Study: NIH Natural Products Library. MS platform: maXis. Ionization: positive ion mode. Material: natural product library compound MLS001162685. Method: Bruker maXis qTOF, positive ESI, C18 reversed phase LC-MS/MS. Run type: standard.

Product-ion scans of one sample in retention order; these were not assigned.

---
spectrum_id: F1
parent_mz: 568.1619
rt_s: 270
data:
  152.1382: 23
  207.0496: 22
  211.0854: 45
  227.0269: 29
  244.0751: 26
  255.1080: 16
  274.0831: 28
  287.1248: 24
  294.0390: 25
  299.0188: 26
  310.0494: 20
  320.8696: 19
  331.7267: 18
  359.0600: 19
  364.1049: 24
  414.1201: 28
  422.4934: 25
  445.1505: 14
  461.2120: 20
  462.2085: 14
  465.1785: 30
  472.5219: 18
  481.1139: 34
  481.1969: 36
  482.6518: 20
  483.1888: 100
  483.2685: 22
  484.1986: 57
  484.5864: 17
  494.9688: 21
  505.1153: 14
  509.1087: 13
  519.1497: 17
  523.0979: 12
  535.1291: 28
  545.1573: 27

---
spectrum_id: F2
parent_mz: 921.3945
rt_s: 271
data:
  461.2078: 100
  462.2129: 33
  463.2130: 4
  677.9740: 3

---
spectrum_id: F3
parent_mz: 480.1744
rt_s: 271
data:
  144.0468: 9
  147.0651: 9
  162.8521: 10
  168.0431: 9
  183.1122: 9
  189.1066: 26
  190.1075: 9
  196.0289: 9
  202.9404: 9
  211.0844: 100
  212.0896: 26
  218.0723: 9
  223.0945: 10
  226.0831: 9
  229.0941: 11
  232.0927: 10
  232.0974: 9
  233.1297: 15
  234.1349: 9
  239.0932: 11
  243.1003: 12
  245.0617: 8
  254.1052: 18
  255.1115: 19
  268.0935: 10
  305.8268: 9
  310.1124: 10
  338.1154: 9
  353.1308: 16
  362.3788: 9
  366.1507: 8
  367.6643: 9
  461.2133: 27
  462.2102: 20
  480.1806: 11

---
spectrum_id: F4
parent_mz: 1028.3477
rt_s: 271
data:
  189.1044: 4
  232.1110: 4
  243.1524: 4
  253.1059: 4
  319.1605: 4
  353.4289: 4
  363.3152: 4
  364.0820: 4
  392.7861: 4
  392.8334: 6
  416.4075: 5
  422.3746: 6
  477.0102: 6
  480.1931: 5
  483.0540: 5
  483.1919: 100
  484.1947: 37
  484.4066: 5
  485.1946: 12
  485.2327: 6
  503.1534: 4
  523.1685: 4
  524.1809: 5
  524.1973: 4
  552.1032: 5
  563.1658: 4
  566.1651: 9
  567.6199: 5
  568.1636: 11
  570.6349: 6
  572.1526: 4
  574.1490: 4
  581.1559: 4
  591.0925: 4
  597.1322: 4
  1022.3540: 6

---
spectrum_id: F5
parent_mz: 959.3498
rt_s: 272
data:
  171.1177: 3
  226.9550: 3
  254.1649: 4
  265.9206: 3
  273.9811: 5
  306.0742: 4
  315.0602: 6
  350.7590: 4
  375.7303: 4
  399.9107: 5
  458.7877: 4
  472.0724: 4
  480.0479: 4
  483.1900: 26
  484.1916: 4
  492.3903: 5
  498.0284: 3
  498.8194: 4
  499.0594: 3
  499.1637: 100
  500.1709: 25
  500.5278: 4
  501.1653: 20
  503.1494: 3
  543.7691: 3
  545.3622: 5
  563.1342: 4
  667.2914: 6
  703.1110: 4
  706.5879: 6
  782.1226: 4
  798.1395: 4
  832.0490: 3
  867.3262: 3
  869.6606: 5
  950.0077: 3

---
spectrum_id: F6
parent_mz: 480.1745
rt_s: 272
data:
  106.0397: 12
  124.9582: 11
  144.0398: 11
  146.0725: 11
  148.0735: 12
  156.0766: 17
  160.0074: 29
  168.0421: 25
  181.1355: 12
  185.0512: 15
  189.1055: 25
  201.8872: 13
  211.0852: 100
  213.0984: 21
  222.0881: 14
  227.0330: 13
  228.0869: 11
  229.0938: 20
  230.0859: 14
  231.0966: 15
  233.1248: 13
  239.0978: 15
  247.0694: 29
  248.1005: 23
  250.0818: 12
  254.1051: 36
  255.1105: 27
  259.0876: 17
  269.0945: 13
  271.0963: 12
  309.2476: 12
  366.1436: 15
  366.1931: 12
  371.0882: 13
  372.9846: 12

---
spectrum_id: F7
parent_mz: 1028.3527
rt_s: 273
data:
  211.0815: 11
  229.1582: 11
  347.1860: 10
  376.0969: 13
  384.0589: 8
  439.2036: 8
  444.8527: 9
  449.5076: 14
  452.1022: 9
  461.1995: 13
  463.2106: 14
  483.1879: 100
  484.1998: 16
  485.2052: 24
  486.1697: 12
  489.2112: 13
  493.1414: 8
  499.1750: 11
  500.1671: 11
  505.1738: 15
  525.2810: 21
  566.1562: 11
  568.1773: 18
  569.1674: 9
  570.2647: 13
  571.1205: 13
  657.8394: 11
  702.8788: 11
  718.7123: 10
  776.7328: 10
  813.3762: 8
  881.1907: 10
  940.3156: 11
  1005.9946: 8
  1024.3654: 9
  1024.9642: 11

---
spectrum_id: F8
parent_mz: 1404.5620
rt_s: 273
data:
  143.1145: 12
  169.7873: 16
  224.0321: 15
  254.0951: 17
  290.2259: 11
  305.8758: 11
  317.2897: 8
  331.1328: 23
  461.2038: 12
  482.1888: 9
  483.1916: 100
  484.1224: 11
  484.1956: 72
  485.1828: 12
  486.3013: 15
  488.2168: 14
  499.1626: 15
  500.1850: 18
  502.1454: 14
  570.1507: 11
  724.6525: 9
  772.1855: 9
  819.1193: 12
  840.0078: 13
  947.9538: 11
  968.9338: 9
  973.0456: 11
  999.8618: 11
  1059.9006: 10
  1093.9475: 9
  1166.5297: 11
  1173.6918: 16
  1184.7294: 24
  1247.1013: 13
  1272.3546: 9
  1312.8610: 11

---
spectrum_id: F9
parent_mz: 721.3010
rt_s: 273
data:
  187.2017: 20
  211.0904: 15
  212.0918: 17
  261.1099: 14
  297.0880: 16
  301.9205: 7
  305.0688: 14
  311.0878: 10
  330.1701: 7
  376.9195: 11
  384.1213: 11
  395.8415: 17
  426.8166: 14
  452.1657: 7
  453.8304: 18
  482.3549: 10
  482.7658: 15
  483.1969: 100
  484.1093: 9
  484.1890: 61
  485.1609: 12
  485.8538: 16
  486.1960: 6
  487.2995: 6
  499.1217: 21
  499.1795: 11
  518.1483: 14
  554.0369: 13
  600.7616: 8
  611.7632: 21
  619.1547: 11
  631.6576: 9
  633.1190: 9
  654.8311: 13
  685.6521: 11
  719.4222: 19

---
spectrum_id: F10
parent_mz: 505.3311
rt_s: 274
data:
  115.0444: 13
  149.8688: 19
  151.0944: 10
  182.0743: 13
  190.0611: 10
  218.0550: 7
  224.9746: 13
  239.0641: 3
  256.2731: 15
  266.9766: 9
  290.3176: 8
  292.2690: 3
  298.0426: 7
  300.8910: 10
  317.3751: 10
  330.7383: 11
  339.0974: 11
  368.1956: 4
  384.1684: 17
  407.8546: 4
  428.8381: 9
  477.7633: 6
  480.1765: 13
  491.3004: 8
  491.9844: 9
  502.9221: 6
  503.3015: 9
  505.3374: 100

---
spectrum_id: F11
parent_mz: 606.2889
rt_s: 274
data:
  109.8924: 45
  112.0731: 44
  128.8414: 31
  130.0901: 78
  153.0013: 55
  163.0505: 34
  184.0933: 42
  185.0919: 47
  185.1257: 40
  186.0544: 61
  201.1245: 36
  247.1009: 53
  265.0979: 100
  266.1090: 47
  272.9380: 33
  290.1006: 45
  290.1311: 35
  293.0938: 43
  294.1111: 69
  314.2061: 38
  322.8625: 32
  331.1257: 32
  332.2857: 37
  364.1264: 33
  389.9086: 28
  409.9394: 33
  458.7838: 31
  483.1882: 39
  487.8874: 28
  499.1798: 26
  525.4365: 42
  553.9341: 26
  562.1337: 26
  575.7679: 30
  600.8498: 53
  602.8566: 49

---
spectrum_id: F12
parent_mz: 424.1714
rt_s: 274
data:
  130.0688: 22
  135.0064: 33
  138.8960: 27
  146.0232: 60
  163.0567: 26
  187.0902: 28
  194.9572: 28
  200.9270: 31
  201.9185: 35
  203.0825: 20
  232.0720: 30
  242.9077: 20
  247.0852: 23
  250.0820: 30
  257.0926: 67
  265.1002: 100
  266.1090: 19
  272.8854: 29
  282.1923: 9
  294.0941: 21
  301.1431: 22
  323.2166: 20
  325.2846: 23
  341.1566: 28
  345.9043: 30
  368.8490: 26
  382.3021: 19
  385.8047: 9

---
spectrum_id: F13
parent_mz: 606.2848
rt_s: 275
data:
  102.8524: 22
  107.9647: 25
  126.0932: 18
  130.0878: 49
  135.0063: 17
  154.0987: 21
  156.9431: 25
  163.0529: 18
  174.1906: 18
  184.0978: 46
  185.1026: 24
  201.1252: 100
  209.8457: 33
  233.8733: 21
  265.1003: 94
  266.0991: 27
  267.1005: 27
  293.0966: 21
  293.1253: 34
  294.1008: 23
  295.1019: 31
  323.1449: 24
  363.9039: 20
  364.1456: 27
  364.1925: 29
  372.8194: 17
  386.8528: 15
  405.2058: 16
  413.2339: 15
  415.1580: 20
  424.7631: 25
  450.8420: 20
  521.6154: 29
  535.1940: 20
  562.3504: 21
  604.3427: 26

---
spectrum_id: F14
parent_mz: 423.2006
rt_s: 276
data:
  146.0239: 55
  163.0580: 38
  174.0882: 28
  250.1983: 17
  265.0993: 100
  270.1860: 24
  277.9586: 20
  286.8321: 20
  306.1335: 31
  314.2094: 35
  323.0197: 28
  365.1046: 12
  371.8132: 20

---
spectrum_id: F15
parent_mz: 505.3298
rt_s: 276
data:
  112.0224: 5
  125.8720: 4
  134.9970: 5
  169.8728: 4
  195.0709: 6
  205.0526: 4
  209.9350: 3
  211.1016: 5
  237.0678: 5
  238.8854: 5
  262.9688: 4
  279.8698: 4
  303.1840: 5
  311.7270: 6
  314.8234: 4
  325.8588: 4
  327.6757: 4
  345.7337: 4
  348.8679: 4
  371.2568: 3
  420.6628: 6
  421.1854: 4
  424.5120: 4
  429.2788: 5
  430.9092: 5
  462.8764: 5
  463.0562: 4
  469.8263: 5
  481.3411: 6
  494.9019: 6
  498.3925: 7
  501.3472: 3
  501.5612: 4
  503.3636: 6
  505.3343: 100

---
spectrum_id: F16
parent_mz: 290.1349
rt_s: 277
data:
  103.0443: 52
  117.0727: 58
  119.0862: 44
  126.9887: 36
  134.0736: 45
  141.0764: 40
  157.0653: 38
  159.0759: 38
  160.1291: 40
  162.0759: 26
  165.0719: 42
  166.1169: 39
  170.1064: 32
  170.9173: 76
  172.0849: 50
  177.0576: 42
  178.0601: 37
  178.0866: 45
  190.0551: 38
  200.9268: 37
  203.0142: 32
  203.0707: 100
  204.0776: 82
  204.1132: 44
  205.0783: 34
  212.0860: 33
  215.1082: 34
  217.0924: 30
  217.1271: 36
  233.1205: 97
  234.0802: 29
  245.1281: 44
  246.1067: 38
  247.0600: 41
  248.1341: 45
  288.1476: 28

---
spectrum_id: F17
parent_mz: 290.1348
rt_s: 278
data:
  107.0546: 17
  115.0557: 25
  117.9573: 18
  119.0893: 17
  125.9010: 17
  129.0718: 15
  144.0565: 21
  145.0639: 20
  146.0580: 24
  147.0411: 19
  147.0830: 24
  149.0608: 21
  153.1292: 18
  159.0370: 15
  160.0879: 17
  161.0589: 21
  161.8757: 16
  162.0558: 14
  175.0742: 15
  176.0869: 19
  177.0519: 32
  184.0075: 17
  189.0854: 14
  190.0643: 33
  191.0665: 15
  192.0747: 20
  201.0566: 15
  203.0707: 100
  204.0818: 21
  217.0892: 18
  221.0659: 23
  223.9754: 17
  233.1171: 29
  260.1811: 16
  271.0208: 17
  273.1383: 21

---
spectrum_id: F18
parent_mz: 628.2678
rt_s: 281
data:
  102.0627: 49
  136.0095: 37
  156.0990: 44
  177.0920: 38
  191.1243: 34
  204.1018: 33
  219.0729: 29
  234.8849: 42
  263.0366: 30
  335.0995: 40
  335.8723: 29
  336.1867: 65
  337.1940: 33
  379.0321: 34
  395.8256: 44
  401.8752: 36
  407.0626: 46
  409.0590: 34
  410.0881: 38
  420.9894: 63
  424.6974: 36
  437.0789: 25
  445.1801: 39
  447.8633: 30
  459.5510: 26
  468.2444: 25
  501.1958: 38
  508.9428: 28
  509.5446: 47
  517.2289: 25
  528.7717: 26
  555.0913: 42
  563.4269: 25
  570.1315: 40
  604.7732: 30
  628.2748: 100

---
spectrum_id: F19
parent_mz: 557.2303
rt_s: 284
data:
  104.0590: 4
  107.9626: 4
  151.0185: 3
  152.0671: 3
  180.0656: 3
  184.0238: 3
  198.0466: 3
  205.2294: 4
  207.0554: 3
  216.8251: 4
  245.2208: 4
  247.0944: 4
  265.1047: 6
  265.1522: 12
  287.0844: 5
  288.1747: 4
  300.8251: 4
  303.3192: 3
  316.0792: 5
  316.1385: 5
  333.0878: 3
  395.2176: 3
  400.1642: 14
  400.9342: 4
  401.1720: 4
  404.7331: 4
  405.8751: 3
  419.1554: 4
  439.9714: 4
  446.1212: 4
  447.1622: 7
  453.7032: 4
  473.5784: 4
  533.1423: 4
  546.2176: 5
  557.2385: 100

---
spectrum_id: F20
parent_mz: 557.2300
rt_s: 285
data:
  112.0835: 2
  146.0245: 3
  185.0331: 6
  236.0883: 3
  237.0159: 3
  265.0985: 13
  265.1530: 11
  266.0977: 4
  267.1619: 3
  270.0190: 3
  281.0399: 2
  281.1233: 2
  296.7828: 3
  299.1317: 5
  314.0911: 5
  315.0737: 3
  358.1225: 3
  360.1117: 2
  372.8233: 3
  395.1938: 3
  400.1660: 15
  400.2572: 3
  401.1666: 3
  413.0520: 3
  420.3733: 3
  424.4310: 3
  429.1513: 2
  446.1685: 5
  469.0030: 3
  491.1105: 2
  494.2117: 3
  512.1540: 3
  523.3580: 3
  530.1733: 3
  537.3604: 3
  557.2375: 100

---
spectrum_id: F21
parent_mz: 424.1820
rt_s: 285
data:
  102.9413: 5
  103.0538: 9
  104.0570: 7
  112.0814: 4
  120.0508: 8
  131.0455: 6
  144.9825: 4
  145.0383: 6
  146.0242: 55
  147.0294: 10
  163.0518: 29
  165.0567: 4
  168.0826: 5
  178.9909: 6
  222.0941: 4
  226.0535: 5
  232.0840: 6
  236.9515: 4
  237.0986: 5
  247.0930: 7
  248.0935: 4
  264.9058: 5
  265.0985: 100
  266.1013: 30
  267.1117: 4
  280.0631: 5
  293.0909: 10
  294.0871: 4
  299.0501: 4
  346.9896: 5
  377.4530: 6
  390.8719: 5

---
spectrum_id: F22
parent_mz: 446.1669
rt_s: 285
data:
  103.0524: 10
  103.0847: 13
  104.0509: 11
  106.0655: 14
  107.0620: 100
  118.0698: 18
  119.0602: 12
  125.8363: 13
  131.0626: 12
  133.0570: 23
  135.0909: 22
  156.1115: 10
  158.0172: 14
  163.0859: 30
  164.0949: 34
  166.0785: 11
  173.0629: 13
  201.0511: 11
  213.0931: 12
  221.1045: 14
  230.9182: 14
  237.0955: 22
  238.0926: 20
  239.1225: 12
  253.1224: 14
  265.0807: 19
  265.1034: 12
  267.1164: 12
  281.0853: 18
  283.0968: 34
  290.0022: 13
  294.0988: 16
  305.1697: 12
  309.1075: 25
  323.0663: 11
  333.0870: 17

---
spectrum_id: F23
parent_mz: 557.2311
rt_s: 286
data:
  103.0584: 2
  112.0877: 2
  146.0243: 2
  146.1014: 2
  152.0745: 2
  154.0886: 2
  158.1222: 2
  201.0058: 2
  201.7995: 2
  234.2082: 2
  249.1196: 2
  265.0990: 12
  265.1555: 8
  266.1505: 3
  267.1553: 2
  283.1726: 2
  293.0891: 4
  300.1386: 2
  314.0872: 3
  315.0725: 7
  316.0723: 3
  316.1067: 2
  333.0830: 2
  334.0841: 2
  345.3120: 2
  389.1130: 2
  393.1534: 3
  396.2060: 2
  400.1585: 7
  401.1623: 5
  402.1692: 4
  428.1680: 3
  446.1655: 8
  517.6546: 2
  545.2274: 2
  557.2374: 100

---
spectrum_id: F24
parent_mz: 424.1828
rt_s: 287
data:
  95.0844: 5
  103.0563: 22
  131.0557: 5
  132.1036: 6
  138.0528: 5
  140.8756: 4
  146.0246: 63
  146.0725: 4
  147.0275: 8
  163.0511: 19
  164.0553: 7
  165.0515: 4
  173.8492: 4
  185.1080: 4
  214.0470: 4
  219.0023: 4
  222.0920: 4
  223.2761: 4
  231.0875: 5
  237.1016: 4
  238.1028: 4
  245.9288: 5
  247.0897: 6
  248.0797: 4
  264.9413: 4
  265.0988: 100
  265.1629: 4
  265.8622: 4
  266.1005: 28
  267.0642: 4
  267.1069: 10
  284.1480: 4
  293.0935: 4
  294.1177: 5
  296.1145: 4
  314.0824: 4

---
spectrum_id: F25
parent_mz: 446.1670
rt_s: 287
data:
  106.0719: 30
  107.0608: 70
  109.0719: 25
  131.0580: 22
  135.0957: 26
  155.0861: 22
  163.0869: 20
  164.0974: 30
  165.1026: 22
  165.2050: 22
  173.0576: 19
  194.0715: 21
  196.0841: 18
  198.0959: 22
  210.1110: 20
  212.0831: 21
  225.1237: 28
  228.1680: 19
  237.0924: 27
  246.0443: 23
  249.9465: 21
  265.0836: 22
  268.0670: 29
  268.0995: 19
  272.7044: 23
  281.0872: 26
  281.1073: 30
  282.1219: 24
  283.0938: 48
  296.0186: 29
  307.1232: 20
  309.1219: 35
  331.0350: 19
  333.0892: 100
  334.0943: 23
  427.1661: 22

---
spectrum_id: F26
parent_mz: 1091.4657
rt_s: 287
data:
  172.0693: 8
  264.0350: 8
  265.0904: 6
  294.1075: 7
  299.1017: 6
  317.9814: 12
  346.1743: 6
  371.1917: 7
  400.1653: 8
  400.3805: 7
  433.1474: 7
  433.9431: 6
  437.4452: 6
  454.7892: 6
  458.1059: 8
  480.1499: 8
  484.1487: 6
  557.2350: 100
  557.3087: 6
  558.2391: 30
  559.2820: 13
  563.2380: 6
  568.3035: 6
  569.0533: 6
  570.3360: 7
  575.2470: 6
  580.2174: 12
  592.1774: 6
  648.9415: 7
  759.2432: 8
  781.9667: 7
  814.1199: 7
  873.1269: 6
  890.7758: 7
  957.4448: 7
  1000.2205: 7

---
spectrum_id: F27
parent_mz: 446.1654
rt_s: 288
data:
  106.0643: 42
  107.0600: 46
  119.0623: 26
  139.9487: 18
  146.0605: 33
  147.0290: 20
  163.0515: 23
  164.0914: 26
  197.0580: 31
  198.0399: 25
  202.0654: 26
  209.0938: 28
  229.0889: 30
  238.1048: 29
  253.0080: 21
  255.9321: 22
  265.0919: 42
  266.1023: 18
  273.0134: 19
  281.9079: 31
  287.0945: 18
  288.0835: 27
  315.0771: 26
  320.2675: 21
  326.1032: 21
  332.1222: 24
  333.0837: 100
  334.0797: 44
  336.1277: 22
  358.0803: 22
  364.1468: 23
  380.3003: 20
  400.1658: 18
  401.1614: 18
  427.1701: 23
  444.2734: 22

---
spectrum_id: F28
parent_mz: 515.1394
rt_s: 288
data:
  98.0946: 19
  118.0654: 27
  146.0608: 100
  147.0600: 20
  147.0797: 22
  148.0424: 22
  158.0671: 23
  166.0784: 20
  171.0916: 40
  174.0567: 40
  175.0532: 19
  178.0654: 19
  192.1824: 23
  203.0895: 20
  212.1903: 25
  221.0599: 39
  234.0833: 22
  235.1167: 19
  239.0736: 97
  240.0435: 20
  243.0067: 26
  251.0705: 23
  266.0926: 22
  267.0577: 21
  268.0702: 26
  296.0890: 33
  315.0848: 23
  318.9688: 20
  322.1102: 68
  323.1142: 21
  345.1122: 22
  353.0626: 23
  360.8463: 20
  394.0812: 21
  395.0934: 20
  487.6979: 19

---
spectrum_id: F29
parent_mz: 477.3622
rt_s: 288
data:
  110.1241: 6
  142.0070: 8
  143.0287: 8
  153.9035: 6
  165.1691: 12
  200.9296: 8
  210.8732: 9
  218.8903: 8
  245.8851: 13
  250.1806: 100
  251.1806: 39
  253.0713: 11
  272.0901: 12
  325.9738: 10
  417.1555: 6
  437.3369: 6
  441.0407: 5

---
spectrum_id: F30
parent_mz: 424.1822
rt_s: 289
data:
  103.0549: 30
  104.0610: 5
  131.0428: 3
  145.0404: 7
  146.0249: 98
  147.0274: 14
  163.0522: 29
  164.0545: 3
  187.0501: 3
  222.0934: 4
  247.0874: 7
  248.0905: 5
  265.0980: 100
  266.1019: 19
  267.1038: 4
  275.0756: 3

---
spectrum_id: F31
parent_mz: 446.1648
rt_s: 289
data:
  107.0566: 12
  146.0268: 10
  154.0814: 13
  157.9070: 11
  173.0157: 9
  185.0241: 9
  189.0908: 12
  237.0188: 11
  238.0341: 11
  249.8457: 11
  250.1919: 9
  256.0308: 10
  265.0449: 8
  265.0963: 11
  266.0893: 14
  281.9246: 16
  287.0844: 10
  301.2188: 13
  304.0614: 8
  315.0785: 15
  316.0783: 13
  322.1045: 9
  329.1328: 9
  332.0879: 10
  332.8625: 12
  333.0852: 100
  334.0909: 24
  335.1030: 12
  339.0641: 13
  347.9391: 11
  363.8734: 10
  396.2533: 9
  400.1614: 9
  436.1764: 10
  443.8414: 16
  446.1667: 45

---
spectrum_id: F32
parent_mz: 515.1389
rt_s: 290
data:
  118.0632: 16
  120.0459: 35
  146.0600: 100
  147.0605: 35
  148.0395: 50
  158.0571: 17
  164.0750: 20
  165.0651: 35
  174.0562: 34
  175.0479: 20
  192.8838: 17
  193.0663: 17
  202.0523: 17
  203.0483: 21
  221.0688: 19
  222.0621: 20
  239.0731: 30
  240.0787: 22
  251.0705: 26
  258.9082: 19
  261.7888: 17
  265.0911: 32
  267.0641: 17
  269.1988: 16
  274.1095: 19
  280.0630: 21
  291.0652: 29
  296.0909: 68
  297.0945: 17
  306.0846: 18
  322.1076: 88
  322.1688: 20
  323.1135: 27
  324.1187: 34
  394.0969: 19
  445.6546: 20

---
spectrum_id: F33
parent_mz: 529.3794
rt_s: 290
data:
  123.1161: 64
  125.0961: 24
  130.0891: 28
  140.1416: 70
  154.0616: 30
  156.1437: 23
  189.1045: 23
  195.1404: 18
  220.0255: 19
  238.0187: 26
  250.1807: 100
  251.1757: 42
  252.1792: 26
  254.2219: 28
  275.0858: 19
  275.2112: 27
  299.0887: 18
  300.1006: 19
  304.1898: 15
  333.0840: 20
  338.0790: 21
  342.2671: 68
  346.0705: 28
  368.2716: 34
  392.9283: 19
  398.0461: 18
  428.0961: 20
  438.6573: 18
  446.1674: 22
  457.3350: 28
  468.1625: 22
  469.3864: 17
  482.3726: 19
  484.2361: 16
  490.8331: 17
  499.1615: 27

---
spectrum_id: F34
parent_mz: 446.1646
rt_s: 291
data:
  97.0154: 10
  107.0669: 8
  118.0740: 9
  119.0839: 12
  126.1042: 9
  131.0920: 11
  135.0455: 13
  137.8259: 11
  154.0838: 13
  164.0098: 8
  179.0307: 12
  199.0409: 12
  222.0938: 10
  234.0862: 8
  237.0891: 9
  237.1382: 11
  238.0094: 12
  247.0774: 8
  250.1729: 9
  265.0980: 17
  287.0830: 18
  296.1211: 13
  304.1031: 10
  309.1179: 8
  315.0768: 14
  319.1072: 9
  321.0514: 8
  322.0579: 11
  327.8737: 9
  333.0845: 100
  334.0904: 23
  385.9839: 9
  400.1572: 9
  420.2096: 13
  435.2289: 8
  443.9922: 10

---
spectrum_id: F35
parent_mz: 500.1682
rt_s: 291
data:
  117.0705: 24
  122.0231: 22
  123.0277: 21
  130.0890: 21
  157.0765: 24
  163.0706: 26
  171.1020: 29
  175.0737: 23
  177.0568: 37
  188.0904: 22
  189.0524: 21
  198.0481: 25
  201.0565: 21
  203.0255: 28
  203.0718: 76
  203.1043: 21
  217.1218: 45
  230.0658: 26
  231.1016: 37
  232.1202: 25
  233.1191: 58
  240.0715: 30
  245.1163: 51
  265.0965: 100
  266.1018: 48
  272.9902: 22
  273.1143: 40
  285.0645: 22
  291.8894: 26
  305.0963: 25
  314.3326: 23
  318.0959: 28
  319.0788: 24
  321.0621: 24
  360.1561: 98
  361.1535: 39

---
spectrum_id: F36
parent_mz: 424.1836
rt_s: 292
data:
  103.0540: 20
  104.0584: 3
  146.0241: 70
  147.0262: 5
  163.0512: 25
  247.0899: 9
  248.0993: 4
  265.0983: 100
  266.1040: 21

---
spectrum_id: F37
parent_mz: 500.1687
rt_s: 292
data:
  125.0628: 14
  136.0861: 18
  137.0584: 21
  147.0870: 16
  161.0503: 14
  165.0595: 16
  175.0757: 28
  188.1069: 16
  189.0553: 15
  190.0620: 41
  197.0712: 14
  203.0734: 50
  204.0731: 20
  215.0717: 18
  217.0908: 28
  220.0049: 14
  227.1030: 16
  231.0993: 15
  232.0651: 23
  233.1176: 81
  234.1206: 14
  245.1193: 73
  247.1320: 15
  265.0979: 37
  269.8100: 14
  273.1164: 40
  274.1525: 13
  278.2673: 17
  291.1252: 14
  317.1622: 15
  318.0927: 20
  319.0948: 21
  348.1360: 21
  360.1458: 100
  361.1473: 18
  409.1209: 15

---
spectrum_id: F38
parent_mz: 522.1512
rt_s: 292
data:
  139.0226: 50
  146.0268: 30
  168.0155: 33
  214.9653: 43
  216.0668: 46
  219.0082: 30
  225.0445: 36
  236.9055: 42
  242.1203: 28
  250.1700: 44
  253.0813: 40
  254.0887: 30
  268.1094: 30
  296.1282: 26
  301.0324: 36
  303.0455: 29
  325.0331: 33
  327.0745: 47
  336.0767: 38
  338.1340: 51
  340.0858: 41
  341.0940: 30
  343.3989: 26
  369.1177: 100
  370.1094: 40
  377.1200: 36
  382.1262: 86
  382.1774: 30
  383.1118: 30
  383.1546: 27
  384.1342: 34
  407.2195: 34
  437.2538: 30
  454.7298: 34
  468.1584: 26
  480.1500: 28

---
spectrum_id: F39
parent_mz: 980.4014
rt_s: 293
data:
  134.9971: 34
  245.0059: 43
  249.1165: 30
  312.1559: 25
  331.1147: 27
  353.0215: 36
  428.9080: 39
  454.0892: 38
  468.1671: 55
  504.9010: 27
  536.8482: 32
  537.7155: 52
  557.1425: 24
  557.2330: 93
  558.0057: 28
  558.2341: 100
  559.1221: 24
  559.2491: 39
  560.2144: 38
  571.0921: 28
  571.1539: 27
  577.2490: 28
  579.1010: 24
  579.2112: 27
  599.1334: 30
  599.2065: 25
  621.8419: 24
  624.1171: 30
  668.8347: 34
  680.0508: 27
  706.9054: 41
  718.1416: 41
  721.4155: 36
  758.9965: 39
  772.7996: 25
  896.3505: 29

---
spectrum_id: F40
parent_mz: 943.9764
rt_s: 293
data:
  106.9496: 35
  160.0225: 44
  226.9521: 31
  250.1731: 28
  255.8494: 35
  305.1349: 39
  315.1097: 34
  338.1340: 35
  374.9630: 27
  382.1229: 32
  400.9781: 24
  422.9029: 47
  446.1666: 100
  447.1602: 29
  450.7491: 27
  469.1322: 28
  544.1553: 27
  557.2418: 35
  573.1915: 29
  574.7746: 32
  575.0275: 27
  595.1939: 29
  602.2114: 31
  614.1482: 24
  627.2086: 49
  664.0051: 26
  681.0840: 27
  685.4594: 35
  685.7408: 29
  728.1393: 26
  735.8017: 31
  740.6740: 32
  745.2798: 32
  763.5819: 34
  796.0717: 31
  801.9282: 27
